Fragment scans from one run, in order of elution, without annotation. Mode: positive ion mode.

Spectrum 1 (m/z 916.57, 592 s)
Vs (> 70 %) | 531.241; 549.251; 577.245; 609.271
S (30–70 %) | 532.245; 550.254; 578.249; 591.261; 592.267; 608.264; 610.275
M (10–30 %) | 503.248; 533.257; 637.267

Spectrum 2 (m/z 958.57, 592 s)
Vs (> 70 %) | 547.237; 563.228; 608.264
S (30–70 %) | 475.214; 519.245; 535.240; 549.256; 564.235; 565.249; 579.264; 607.258
M (10–30 %) | 503.244; 548.240; 595.248

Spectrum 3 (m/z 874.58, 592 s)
Vs (> 70 %) | 534.259; 535.262; 594.279; 595.283
S (30–70 %) | 533.255; 593.274
M (10–30 %) | 460.222; 461.227; 536.265; 596.286
W (≤ 10 %) | 459.219; 462.233; 520.243; 592.268

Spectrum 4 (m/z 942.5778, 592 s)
Vs (> 70 %) | 519.244; 531.242; 533.260; 547.235; 592.270; 608.265
S (30–70 %) | 459.220; 460.227; 475.213; 503.249; 535.236; 549.254; 579.221; 607.257

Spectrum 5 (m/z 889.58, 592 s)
Vs (> 70 %) | 504.249; 532.244; 550.255; 610.275
S (30–70 %) | 476.216; 503.245; 516.249; 522.264; 531.241; 549.250; 551.260; 560.239; 592.266; 609.271

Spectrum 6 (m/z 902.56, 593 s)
Vs (> 70 %) | 519.242; 565.246
S (30–70 %) | 491.202; 501.234; 529.225; 531.244; 533.262; 535.240; 537.256; 563.231; 564.237; 591.264; 592.271
M (10–30 %) | 503.242

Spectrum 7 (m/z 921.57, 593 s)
Vs (> 70 %) | 548.240; 549.248; 550.256; 608.261; 609.267
S (30–70 %) | 476.219; 535.236; 536.240; 547.237; 580.268; 610.269
M (10–30 %) | 537.246; 582.249; 607.259

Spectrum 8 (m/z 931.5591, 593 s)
Vs (> 70 %) | 547.235
S (30–70 %) | 503.250; 537.253; 565.245; 575.230; 607.257
M (10–30 %) | 501.230; 519.243; 531.239; 548.239; 579.264; 593.242; 625.267; 635.251

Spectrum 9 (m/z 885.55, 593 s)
Vs (> 70 %) | 547.235
S (30–70 %) | 503.246; 607.256
M (10–30 %) | 475.210; 501.231; 521.260; 534.226; 548.241; 549.251; 579.263; 608.263
W (≤ 10 %) | 491.204; 502.241; 519.242

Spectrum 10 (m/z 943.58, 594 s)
Vs (> 70 %) | 459.220; 519.244; 531.243; 533.260; 592.268; 608.264
S (30–70 %) | 460.223; 475.213; 520.249; 532.247; 547.235; 548.239; 549.250; 607.254

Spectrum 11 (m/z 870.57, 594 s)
Vs (> 70 %) | 533.256; 593.277
S (30–70 %) | 592.269
M (10–30 %) | 459.219; 519.240
W (≤ 10 %) | 460.225; 461.233; 492.253; 505.221; 520.244; 531.241; 532.247; 577.246; 591.261

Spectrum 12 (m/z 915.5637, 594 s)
Vs (> 70 %) | 531.240; 549.251; 577.246; 609.271
S (30–70 %) | 591.261; 608.264
M (10–30 %) | 475.212; 532.244; 535.235; 548.242; 550.253; 578.250; 592.269; 637.266

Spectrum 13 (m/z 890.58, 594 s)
Vs (> 70 %) | 504.249; 532.243; 533.247; 550.254; 551.258; 610.275; 611.278
S (30–70 %) | 505.253; 522.262; 549.249; 560.238; 561.241; 592.264; 593.268

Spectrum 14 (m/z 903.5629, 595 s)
Vs (> 70 %) | 519.241; 565.246
S (30–70 %) | 459.220; 491.201; 503.250; 520.249; 531.242; 533.260; 537.254; 547.235; 566.247; 591.265; 592.271; 625.268

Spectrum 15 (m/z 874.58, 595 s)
Vs (> 70 %) | 534.259; 535.262; 594.279; 595.283
S (30–70 %) | 593.275
M (10–30 %) | 460.223; 461.227; 533.256; 536.265; 596.286
W (≤ 10 %) | 459.218; 462.234; 520.241; 592.269

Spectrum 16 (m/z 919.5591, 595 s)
Vs (> 70 %) | 547.237; 549.252; 607.256; 608.264
S (30–70 %) | 475.214; 535.236; 548.242; 579.265; 581.239; 641.263
M (10–30 %) | 519.246; 575.234; 609.269; 613.267

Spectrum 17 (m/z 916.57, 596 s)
Vs (> 70 %) | 549.251; 577.246; 609.271
S (30–70 %) | 531.241; 532.244; 550.254; 578.249; 591.261; 608.264; 610.275
M (10–30 %) | 535.236; 592.266; 637.267; 638.270

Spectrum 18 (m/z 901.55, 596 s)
Vs (> 70 %) | 519.243; 529.225; 563.231; 565.247
S (30–70 %) | 491.201; 499.214; 501.234; 517.227; 535.241; 564.235; 595.258; 623.252
M (10–30 %) | 503.246; 527.210

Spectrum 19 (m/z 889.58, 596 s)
Vs (> 70 %) | 504.249; 532.244; 550.255; 610.275
S (30–70 %) | 503.245; 516.249; 522.263; 531.240; 549.249; 551.260; 559.235; 560.238; 592.265; 609.271

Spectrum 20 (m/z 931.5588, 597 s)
Vs (> 70 %) | 547.235
S (30–70 %) | 503.250; 519.242; 537.252; 565.243; 575.230; 607.257
M (10–30 %) | 501.232; 531.242; 548.240; 579.263; 593.239; 625.265; 635.249

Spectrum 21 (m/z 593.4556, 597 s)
Vs (> 70 %) | 593.455
S (30–70 %) | 533.256
M (10–30 %) | 460.224; 534.259
W (≤ 10 %) | 327.158; 447.217; 459.219; 461.233; 462.237; 473.236; 492.253; 505.221; 564.237; 565.290

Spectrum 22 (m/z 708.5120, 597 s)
Vs (> 70 %) | 495.267
S (30–70 %) | 439.204
M (10–30 %) | 383.141; 496.270; 551.330
W (≤ 10 %) | 57.070; 440.208; 497.273; 552.332

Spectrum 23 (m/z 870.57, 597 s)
Vs (> 70 %) | 533.256; 593.277
S (30–70 %) | 592.269
M (10–30 %) | 459.218; 519.240
W (≤ 10 %) | 460.225; 461.234; 492.253; 505.220; 520.246; 531.240; 532.247; 577.245; 591.261

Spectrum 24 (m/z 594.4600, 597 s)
Vs (> 70 %) | 594.458
M (10–30 %) | 534.259
W (≤ 10 %) | 327.156; 328.164; 460.226; 461.230; 462.239; 506.228; 533.257; 535.261; 565.243; 566.284

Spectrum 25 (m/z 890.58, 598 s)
Vs (> 70 %) | 504.249; 532.244; 533.247; 550.253; 551.258; 611.278
S (30–70 %) | 505.253; 522.263; 549.249; 560.238; 561.241; 592.265; 593.267; 610.274

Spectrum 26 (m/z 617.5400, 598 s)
Vs (> 70 %) | 245.154
M (10–30 %) | 69.071; 246.158
W (≤ 10 %) | 57.071; 71.086; 83.086; 85.101; 97.102; 230.246; 233.153

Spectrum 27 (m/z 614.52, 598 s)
Vs (> 70 %) | 245.154
W (≤ 10 %) | 50.997; 57.071; 72.984; 83.086; 89.060; 149.980; 407.199; 539.245

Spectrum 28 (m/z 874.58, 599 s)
Vs (> 70 %) | 534.258; 535.261; 594.278; 595.282
S (30–70 %) | 533.254; 593.273
M (10–30 %) | 460.221; 461.226; 536.264; 596.284
W (≤ 10 %) | 459.217; 462.233; 521.246; 592.268

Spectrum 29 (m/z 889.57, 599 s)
Vs (> 70 %) | 504.249; 532.244; 550.256; 610.276
S (30–70 %) | 503.245; 522.265; 531.242; 549.250; 551.260; 559.236; 560.239; 591.263; 592.265; 609.272

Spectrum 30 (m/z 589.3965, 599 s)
Vs (> 70 %) | 589.399
S (30–70 %) | 245.154; 421.210; 477.273; 533.336
M (10–30 %) | 250.102; 289.138; 306.164
W (≤ 10 %) | 57.071; 231.099; 246.158; 247.181; 309.085; 365.147

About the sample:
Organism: Euphorbiaceae
Instrument: Q-Exactive Plus
Preparation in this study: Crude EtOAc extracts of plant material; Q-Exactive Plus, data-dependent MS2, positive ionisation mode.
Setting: New Caledonia
Material: plant crude extract
Extract: ethyl acetate
Method: Q-Exactive Plus, ddMS2, positive mode
Data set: New Caledonian Euphorbiaceae part1
